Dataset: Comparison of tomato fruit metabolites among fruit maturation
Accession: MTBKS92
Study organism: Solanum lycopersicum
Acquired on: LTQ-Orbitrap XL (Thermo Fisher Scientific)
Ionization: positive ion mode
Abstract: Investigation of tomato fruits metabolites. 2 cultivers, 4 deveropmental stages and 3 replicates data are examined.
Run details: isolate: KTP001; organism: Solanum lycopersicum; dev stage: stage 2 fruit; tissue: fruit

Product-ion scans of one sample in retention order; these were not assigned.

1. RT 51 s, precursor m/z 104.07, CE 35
m/z,Height
85.79,356
86.78,1000
103.82,673

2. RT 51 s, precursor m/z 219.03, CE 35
m/z,Height
72.03,271
189.12,1000

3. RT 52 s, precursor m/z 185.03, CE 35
m/z,Height
166.92,1000
167.95,212

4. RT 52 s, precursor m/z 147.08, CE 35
m/z,Height
129.85,1000
146.89,82

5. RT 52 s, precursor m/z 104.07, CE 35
m/z,Height
85.77,322
86.84,1000
103.90,574

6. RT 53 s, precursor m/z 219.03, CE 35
m/z,Height
89.05,984
103.79,321
129.80,1000
189.05,431
218.97,254

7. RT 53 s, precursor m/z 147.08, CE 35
m/z,Height
129.86,1000
146.94,107

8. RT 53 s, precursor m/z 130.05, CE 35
m/z,Height
83.85,195
101.90,9
129.83,1000

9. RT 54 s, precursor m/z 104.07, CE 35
m/z,Height
85.84,389
86.78,1000
103.84,579

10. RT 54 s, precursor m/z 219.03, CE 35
m/z,Height
71.66,270
83.92,236
103.83,1000
130.18,438
156.13,934
188.83,585
190.83,656
201.56,639
212.70,977
218.83,657

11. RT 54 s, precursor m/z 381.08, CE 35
m/z,Height
200.87,997
218.90,1000
312.02,38
312.98,44

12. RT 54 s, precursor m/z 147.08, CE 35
m/z,Height
129.84,1000
146.88,82

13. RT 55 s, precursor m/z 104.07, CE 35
m/z,Height
85.87,413
86.87,1000
103.85,540

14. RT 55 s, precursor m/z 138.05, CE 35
m/z,Height
137.85,1000

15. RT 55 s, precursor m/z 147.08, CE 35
m/z,Height
129.88,1000
146.92,79

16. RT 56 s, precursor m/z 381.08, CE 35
m/z,Height
200.85,1000
218.90,837
312.86,58

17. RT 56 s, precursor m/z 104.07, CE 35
m/z,Height
85.86,451
86.80,1000
103.87,558

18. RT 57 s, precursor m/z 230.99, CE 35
m/z,Height
69.76,226
129.58,443
185.25,415
212.90,1000
230.81,182

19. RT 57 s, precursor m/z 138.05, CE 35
m/z,Height
120.94,12
137.89,1000

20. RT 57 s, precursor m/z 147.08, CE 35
m/z,Height
129.91,1000
146.86,138

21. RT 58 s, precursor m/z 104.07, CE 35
m/z,Height
85.83,398
86.84,1000
103.85,570

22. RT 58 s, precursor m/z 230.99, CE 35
m/z,Height
203.25,797
212.89,751
225.62,1000
230.87,495

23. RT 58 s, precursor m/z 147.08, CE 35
m/z,Height
129.79,1000
146.84,141

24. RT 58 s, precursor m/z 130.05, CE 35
m/z,Height
83.81,279
101.93,12
129.87,1000

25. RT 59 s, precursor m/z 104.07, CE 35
m/z,Height
85.81,349
86.75,1000
103.83,540

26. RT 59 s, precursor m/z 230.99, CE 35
m/z,Height
69.70,262
142.21,285
213.83,1000

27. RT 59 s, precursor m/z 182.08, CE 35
m/z,Height
135.93,248
164.86,1000
181.96,31

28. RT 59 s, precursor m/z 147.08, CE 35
m/z,Height
129.89,1000
146.94,127

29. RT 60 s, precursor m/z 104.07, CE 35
m/z,Height
85.77,311
86.75,1000
103.81,569

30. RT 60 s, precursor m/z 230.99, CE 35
m/z,Height
105.98,186
194.68,608
203.13,399
212.92,594
231.13,1000

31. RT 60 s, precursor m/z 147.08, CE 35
m/z,Height
129.84,1000
146.86,109

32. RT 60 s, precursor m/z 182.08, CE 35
m/z,Height
135.94,239
164.83,1000

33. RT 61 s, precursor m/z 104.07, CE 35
m/z,Height
85.85,531
86.87,1000
103.90,611

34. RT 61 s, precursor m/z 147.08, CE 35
m/z,Height
129.85,1000
146.93,118

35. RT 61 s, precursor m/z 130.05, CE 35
m/z,Height
83.81,201
101.94,10
129.88,1000

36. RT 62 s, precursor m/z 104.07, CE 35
m/z,Height
85.82,383
86.87,1000
103.80,608

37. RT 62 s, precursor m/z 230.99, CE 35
m/z,Height
69.91,135
101.88,178
167.06,108
183.05,46
185.00,66
202.96,90
212.97,1000
230.75,209
231.38,399

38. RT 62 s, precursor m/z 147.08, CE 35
m/z,Height
129.81,1000
146.88,117

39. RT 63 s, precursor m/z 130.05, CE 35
m/z,Height
83.83,206
101.88,11
129.86,1000

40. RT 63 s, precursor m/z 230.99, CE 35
m/z,Height
102.04,133
120.97,86
148.23,242
172.67,228
182.89,140
187.24,117
212.97,1000
214.12,263

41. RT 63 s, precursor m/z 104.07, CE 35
m/z,Height
85.81,410
86.86,1000
103.87,682

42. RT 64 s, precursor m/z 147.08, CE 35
m/z,Height
129.86,1000
146.89,114

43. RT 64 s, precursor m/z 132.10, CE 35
m/z,Height
85.85,1000
131.94,47

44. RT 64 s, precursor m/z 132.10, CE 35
m/z,Height
85.84,1000
131.88,53

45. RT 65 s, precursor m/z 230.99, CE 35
m/z,Height
104.80,1000
108.78,631
129.91,488
183.06,451
185.11,294
186.85,132
194.61,784
203.06,386
212.98,666
230.83,280

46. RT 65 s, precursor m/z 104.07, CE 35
m/z,Height
85.85,344
86.77,1000
103.90,517

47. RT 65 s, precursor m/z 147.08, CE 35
m/z,Height
129.85,1000
146.91,118

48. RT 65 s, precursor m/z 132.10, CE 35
m/z,Height
85.85,1000
131.98,51

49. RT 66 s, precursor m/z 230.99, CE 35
m/z,Height
100.93,117
160.86,235
166.94,198
183.03,141
185.17,474
189.00,110
195.78,316
213.10,1000
230.82,555

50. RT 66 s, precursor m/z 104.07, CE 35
m/z,Height
85.89,439
86.80,1000
103.91,522

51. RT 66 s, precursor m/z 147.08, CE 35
m/z,Height
129.84,1000
146.87,122

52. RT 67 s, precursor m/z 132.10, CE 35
m/z,Height
85.79,1000
131.89,45

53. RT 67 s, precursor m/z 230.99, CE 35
m/z,Height
69.40,100
74.92,148
102.00,61
129.90,185
167.73,251
170.84,202
173.01,62
183.01,376
194.79,299
212.96,1000
214.07,47
230.93,898

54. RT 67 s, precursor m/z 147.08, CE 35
m/z,Height
129.86,1000
146.89,113

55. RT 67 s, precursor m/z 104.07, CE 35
m/z,Height
85.85,375
86.79,1000
103.85,552

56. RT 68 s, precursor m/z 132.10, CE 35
m/z,Height
85.83,1000
131.87,51

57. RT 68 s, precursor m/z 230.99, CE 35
m/z,Height
69.60,107
101.80,365
128.81,107
137.03,115
170.68,112
183.12,123
184.92,98
186.13,142
187.06,124
201.14,106
203.15,537
213.11,1000
222.40,150
231.10,260

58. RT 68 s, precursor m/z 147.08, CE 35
m/z,Height
129.86,1000
146.97,84

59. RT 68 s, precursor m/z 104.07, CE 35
m/z,Height
85.89,379
86.81,1000
103.85,574

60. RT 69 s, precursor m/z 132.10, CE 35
m/z,Height
85.85,1000
131.87,45

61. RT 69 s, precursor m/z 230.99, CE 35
m/z,Height
96.85,67
129.93,108
138.89,88
170.76,64
172.90,125
185.16,64
186.94,210
188.72,80
195.17,324
203.05,179
213.02,1000
213.89,74
222.74,238
230.83,602

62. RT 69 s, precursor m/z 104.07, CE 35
m/z,Height
85.86,453
86.79,1000
103.84,569

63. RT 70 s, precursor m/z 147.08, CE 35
m/z,Height
129.84,1000
146.87,92

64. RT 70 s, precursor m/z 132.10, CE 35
m/z,Height
85.81,1000
131.89,60

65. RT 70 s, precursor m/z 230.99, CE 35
m/z,Height
135.03,205
143.10,81
147.78,84
177.04,61
182.81,221
184.96,191
185.82,78
188.98,239
194.82,204
198.79,71
201.10,133
203.06,156
212.99,1000
230.96,515

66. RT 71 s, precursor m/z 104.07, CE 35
m/z,Height
85.76,356
86.86,1000
103.87,542

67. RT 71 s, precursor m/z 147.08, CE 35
m/z,Height
129.79,1000
146.88,124

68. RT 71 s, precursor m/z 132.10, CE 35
m/z,Height
85.82,1000
131.84,61

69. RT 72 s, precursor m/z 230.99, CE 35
m/z,Height
128.90,153
153.05,53
172.81,85
175.06,38
183.04,80
184.88,125
186.93,66
188.97,67
194.98,207
203.01,132
210.58,40
212.97,1000
214.03,155
230.85,279

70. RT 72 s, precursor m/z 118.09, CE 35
m/z,Height
71.78,1000
117.91,97

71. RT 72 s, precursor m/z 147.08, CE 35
m/z,Height
129.84,1000
146.89,124

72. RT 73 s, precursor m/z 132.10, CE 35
m/z,Height
85.84,1000
131.85,55

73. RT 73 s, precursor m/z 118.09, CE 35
m/z,Height
71.82,1000
117.93,100

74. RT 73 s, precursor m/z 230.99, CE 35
m/z,Height
70.14,86
101.74,261
145.19,92
170.48,111
175.08,95
183.10,423
185.09,300
186.60,179
194.88,426
201.01,111
202.94,106
212.90,1000
214.01,266
231.04,662

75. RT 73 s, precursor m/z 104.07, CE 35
m/z,Height
85.76,319
86.84,1000
103.82,550

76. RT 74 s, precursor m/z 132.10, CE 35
m/z,Height
85.81,1000
131.94,63

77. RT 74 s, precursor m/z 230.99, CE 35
m/z,Height
85.77,80
86.90,67
122.89,76
130.79,75
141.05,93
168.75,54
182.95,101
184.96,134
186.91,160
195.01,293
202.88,252
213.01,1000
213.94,102
231.02,664

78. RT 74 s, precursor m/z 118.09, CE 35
m/z,Height
71.80,1000
117.97,100

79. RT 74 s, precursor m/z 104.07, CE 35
m/z,Height
85.76,371
86.80,1000
103.81,600

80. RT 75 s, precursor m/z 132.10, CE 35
m/z,Height
85.82,1000
131.86,50

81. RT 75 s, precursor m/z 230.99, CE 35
m/z,Height
114.55,110
131.01,74
156.85,87
166.77,141
183.18,84
184.83,50
186.76,127
188.93,158
195.08,199
203.06,277
213.04,1000
214.00,49
217.01,58
230.99,585

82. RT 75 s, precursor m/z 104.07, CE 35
m/z,Height
85.83,410
86.79,1000
103.85,503

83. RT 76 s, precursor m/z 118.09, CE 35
m/z,Height
71.82,1000
117.94,92

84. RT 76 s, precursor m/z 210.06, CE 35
m/z,Height
174.92,31
192.38,53
193.00,1000

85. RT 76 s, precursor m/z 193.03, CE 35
m/z,Height
146.90,41
174.84,1000

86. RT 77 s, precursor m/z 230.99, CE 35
m/z,Height
85.83,52
115.93,42
156.81,56
171.15,156
182.82,38
184.97,57
195.00,231
202.97,171
212.43,70
213.08,1000
214.01,225
231.05,328

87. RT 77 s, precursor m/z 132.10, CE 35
m/z,Height
85.85,1000
131.86,63

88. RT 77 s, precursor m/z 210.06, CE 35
m/z,Height
192.96,1000

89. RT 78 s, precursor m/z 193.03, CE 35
m/z,Height
146.97,46
174.83,1000

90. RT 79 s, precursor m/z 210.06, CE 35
m/z,Height
192.93,1000

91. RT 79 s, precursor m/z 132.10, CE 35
m/z,Height
85.87,1000
131.88,38
